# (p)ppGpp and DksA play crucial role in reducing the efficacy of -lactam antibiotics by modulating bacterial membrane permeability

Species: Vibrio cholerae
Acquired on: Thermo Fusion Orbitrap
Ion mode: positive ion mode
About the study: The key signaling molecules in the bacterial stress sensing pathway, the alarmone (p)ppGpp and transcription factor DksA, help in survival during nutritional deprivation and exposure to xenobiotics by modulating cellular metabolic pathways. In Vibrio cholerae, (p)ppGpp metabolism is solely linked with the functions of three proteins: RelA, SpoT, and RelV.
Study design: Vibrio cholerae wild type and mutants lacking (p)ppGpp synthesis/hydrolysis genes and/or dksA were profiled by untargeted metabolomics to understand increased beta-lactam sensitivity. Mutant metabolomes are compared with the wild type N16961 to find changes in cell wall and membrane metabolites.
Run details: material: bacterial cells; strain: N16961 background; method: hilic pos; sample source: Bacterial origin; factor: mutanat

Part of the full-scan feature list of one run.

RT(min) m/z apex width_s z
5.38 290.860 1.2e4 11 -
5.38 134.081 1.2e4 9 -
5.38 361.712 1.1e4 27 -
5.38 380.767 1.1e4 9 -
5.38 188.128 9.2e3 7 -
5.38 308.832 9.0e3 11 -
5.38 345.739 8.9e3 23 -
5.38 374.656 8.6e3 23 -
5.38 632.421 7.9e3 27 -
5.38 380.182 7.8e3 7 -
5.38 364.793 7.1e3 11 -
5.38 513.572 7.0e3 18 -
5.38 178.123 7.0e3 73 -
5.38 392.185 6.5e3 9 -
5.38 191.104 6.0e3 30 -
5.38 580.479 6.0e3 16 -
5.38 155.118 5.8e3 14 -
5.38 86.060 5.5e3 25 -
5.38 282.279 5.4e3 12 -
5.41 262.758 6.9e4 34 -
5.41 338.688 4.8e4 32 -
5.41 410.623 4.0e4 32 -
5.41 264.755 3.3e4 32 -
5.41 322.714 3.2e4 30 -
5.41 414.618 1.9e4 30 -
5.41 517.143 1.8e4 11 -
5.41 287.780 1.5e4 29 -
5.41 316.187 1.5e4 14 -
5.41 562.483 1.3e4 29 -
5.41 298.726 1.2e4 23 -
5.41 880.503 1.1e4 9 -
5.41 406.111 9.8e3 7 -
5.41 456.602 9.8e3 29 -
5.41 448.588 9.1e3 27 -
5.41 302.746 8.9e3 27 -
5.41 356.685 8.7e3 9 -
5.41 490.548 8.6e3 25 -
5.41 266.753 8.6e3 29 -
5.41 666.301 8.4e3 7 -
5.41 191.887 8.4e3 25 -
5.41 365.707 7.7e3 16 -
5.41 173.129 7.0e3 7 -
5.41 175.108 7.0e3 7 -
5.41 511.575 6.9e3 21 -
5.41 134.063 6.7e3 64 -
5.41 439.640 6.4e3 20 -
5.41 248.838 6.3e3 14 -
5.41 430.617 6.2e3 23 -
5.41 268.831 6.1e3 23 -
5.41 416.616 5.8e3 18 -
5.41 409.272 5.4e3 23 -
5.44 189.123 2.8e4 11 -
5.44 484.556 2.6e4 30 -
5.44 408.626 2.0e4 34 -
5.44 224.793 1.4e4 29 -
5.44 269.161 1.3e4 20 -
5.44 886.525 1.3e4 7 -
5.44 222.796 1.2e4 34 -
5.44 317.182 8.8e3 16 -
5.44 333.177 8.4e3 21 -
5.44 125.107 8.4e3 126 -
5.44 184.181 8.3e3 66 -
5.44 540.517 7.7e3 25 -
5.44 664.286 7.6e3 7 -
5.44 454.293 7.4e3 29 -
5.44 293.175 6.8e3 69 -
5.47 479.187 4.4e4 11 1
5.47 396.647 3.5e4 30 -
5.47 486.553 3.0e4 30 -
5.47 185.165 2.2e4 7 -
5.47 544.512 2.2e4 29 -
5.47 138.055 1.8e4 9 -
5.47 378.675 1.6e4 30 -
5.47 170.854 1.3e4 34 -
5.47 558.488 1.3e4 30 -
5.47 380.672 1.3e4 29 -
5.47 98.919 1.2e4 57 -
5.47 371.837 1.2e4 9 -
5.47 373.835 1.2e4 7 -
5.47 636.416 1.0e4 27 -
5.47 347.193 1.0e4 20 -
5.47 279.134 9.9e3 9 -
5.47 495.601 8.3e3 21 -
5.47 450.611 8.0e3 23 -
5.47 690.380 7.5e3 23 -
5.47 676.403 7.4e3 23 -
5.47 564.481 6.8e3 20 -
5.47 244.792 6.8e3 14 -
5.47 108.081 6.4e3 46 -
5.47 98.071 6.1e3 12 -
5.50 148.097 6.6e4 9 -
5.50 297.905 2.4e4 9 -
5.50 223.972 2.3e4 11 -
5.50 142.035 1.8e4 52 -
5.50 398.644 1.8e4 32 -
5.50 106.050 1.7e4 12 -
5.50 130.050 1.7e4 12 -
5.50 546.509 1.6e4 29 -
5.50 618.444 1.6e4 29 -
5.50 88.039 1.3e4 12 -
5.50 213.847 1.2e4 30 -
5.50 281.931 1.2e4 7 -
5.50 198.087 1.0e4 9 -
5.50 548.507 9.6e3 29 -
5.50 357.861 9.4e3 7 -
5.50 207.998 9.1e3 9 -
5.50 197.128 8.8e3 7 -
5.50 474.574 8.7e3 27 -
5.50 604.468 8.4e3 23 -
5.50 600.473 8.2e3 23 -
5.50 306.740 8.1e3 27 -
5.50 271.806 6.7e3 20 -
5.50 710.348 5.9e3 14 -
5.50 569.534 5.6e3 21 -
5.52 193.998 4.0e4 9 -
5.52 178.024 1.5e4 9 -
5.52 130.086 1.5e4 16 -
5.52 170.129 7.9e3 48 -
5.52 326.208 7.8e3 14 -
5.52 259.075 7.6e3 9 -
5.55 286.176 2.0e4 27 -
5.55 202.144 1.6e4 7 -
5.55 246.145 1.5e4 14 -
5.55 199.039 1.4e4 53 -
5.55 257.993 1.3e4 7 -
5.55 118.123 1.2e4 59 -
5.55 166.052 1.1e4 43 -
5.55 525.281 6.0e3 27 -
5.58 215.139 8.1e4 9 1
5.58 165.055 7.6e4 7 -
5.58 136.076 7.3e4 9 -
5.58 470.835 6.0e4 11 -
5.58 196.144 3.3e4 7 -
5.58 382.926 3.3e4 11 -
5.58 546.765 3.2e4 11 -
5.58 148.039 2.5e4 9 -
5.58 203.022 2.3e4 9 -
5.58 528.793 2.1e4 11 -
5.58 604.723 1.7e4 9 -
5.58 150.055 1.5e4 7 -
5.58 223.119 1.5e4 7 -
5.58 364.954 1.4e4 9 -
5.58 123.044 1.4e4 9 -
5.58 185.995 1.3e4 9 -
5.58 141.005 1.2e4 53 -
5.58 606.720 1.2e4 9 -
5.58 400.897 1.1e4 9 -
5.58 458.855 1.1e4 9 -
5.58 153.102 1.1e4 7 -
5.58 438.887 1.0e4 9 -
5.58 266.114 9.9e3 7 -
5.58 512.819 7.7e3 7 -
5.58 588.749 6.8e3 9 -
5.58 186.113 6.4e3 9 -
5.61 606.976 8.4e4 9 -
5.61 380.928 7.2e4 11 -
5.61 346.197 6.3e4 12 1
5.61 98.984 5.7e4 9 -
5.61 173.021 5.6e4 9 -
5.61 591.002 4.7e4 9 -
5.61 553.046 4.6e4 7 -
5.61 472.832 4.2e4 11 -
5.61 454.861 4.2e4 9 -
5.61 456.858 3.5e4 9 -
5.61 664.935 3.1e4 7 -
5.61 680.908 2.9e4 7 -
5.61 531.064 2.6e4 7 -
5.61 530.791 2.4e4 11 -
5.61 682.906 2.1e4 7 -
5.61 158.118 1.8e4 7 -
5.61 608.973 1.7e4 7 -
5.61 423.921 1.6e4 9 -
5.61 358.937 1.6e4 9 -
5.61 474.830 1.6e4 9 -
5.61 754.841 1.4e4 7 -
5.61 666.932 1.4e4 7 -
5.61 738.867 1.3e4 7 -
5.61 232.001 1.3e4 9 -
5.61 384.153 1.2e4 11 -
5.61 756.838 1.1e4 7 -
5.61 618.700 1.0e4 9 -
5.61 345.026 1.0e4 9 -
5.61 215.032 9.8e3 7 -
5.61 432.870 8.2e3 9 -
5.61 814.797 7.6e3 7 -
5.61 357.240 7.2e3 64 -
5.61 100.076 6.8e3 68 -
5.64 191.982 4.6e4 9 -
5.64 99.092 3.9e4 11 -
5.64 142.086 2.3e4 9 -
5.64 688.156 2.1e4 9 -
5.64 291.022 1.9e4 9 -
5.64 184.144 1.7e4 36 -
5.64 382.982 1.3e4 9 -
5.64 138.091 1.0e4 7 -
5.64 127.087 1.0e4 14 -
5.64 514.817 9.0e3 9 -
5.64 407.947 8.2e3 7 -
5.64 203.081 7.8e3 71 -
5.64 127.098 6.9e3 32 -
